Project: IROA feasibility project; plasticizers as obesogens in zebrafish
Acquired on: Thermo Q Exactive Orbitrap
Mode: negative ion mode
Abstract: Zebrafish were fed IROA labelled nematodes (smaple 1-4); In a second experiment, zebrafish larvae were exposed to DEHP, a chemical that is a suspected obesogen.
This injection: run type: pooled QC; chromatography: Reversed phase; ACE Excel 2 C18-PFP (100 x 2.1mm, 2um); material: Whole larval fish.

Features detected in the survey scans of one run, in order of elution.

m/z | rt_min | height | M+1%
552.639 | 0.70 | 2.1e5 | -
614.591 | 0.70 | 2.1e5 | -
546.697 | 0.70 | 2.0e5 | -
428.780 | 0.70 | 1.9e5 | -
604.656 | 0.70 | 1.9e5 | -
490.735 | 0.70 | 1.9e5 | -
622.625 | 0.70 | 1.8e5 | -
548.692 | 0.70 | 1.8e5 | -
376.767 | 0.70 | 1.7e5 | -
620.626 | 0.70 | 1.7e5 | -
530.720 | 0.70 | 1.6e5 | -
252.820 | 0.70 | 1.6e5 | -
506.709 | 0.70 | 1.5e5 | -
250.822 | 0.70 | 1.4e5 | -
199.033 | 0.70 | 1.3e5 | -
374.818 | 0.70 | 1.3e5 | -
556.723 | 0.70 | 1.2e5 | -
148.904 | 0.70 | 1.2e5 | -
498.677 | 0.70 | 1.2e5 | -
416.801 | 0.70 | 1.2e5 | -
608.649 | 0.70 | 1.1e5 | -
163.991 | 0.70 | 1.1e5 | -
712.538 | 0.70 | 1.1e5 | -
624.619 | 0.70 | 1.0e5 | -
652.584 | 0.70 | 9.3e4 | -
366.786 | 0.70 | 9.0e4 | -
322.804 | 0.70 | 7.9e4 | -
524.685 | 0.70 | 7.9e4 | -
540.751 | 0.70 | 7.7e4 | -
114.894 | 0.70 | 6.9e4 | -
356.846 | 0.70 | 4.7e5 | -
312.865 | 0.70 | 4.3e5 | -
354.849 | 0.70 | 4.3e5 | -
306.918 | 0.70 | 4.0e5 | -
128.960 | 0.70 | 4.0e5 | -
372.820 | 0.70 | 3.5e5 | -
314.862 | 0.70 | 3.4e5 | -
430.778 | 0.70 | 2.7e5 | -
232.897 | 0.70 | 2.7e5 | -
320.806 | 0.70 | 2.5e5 | -
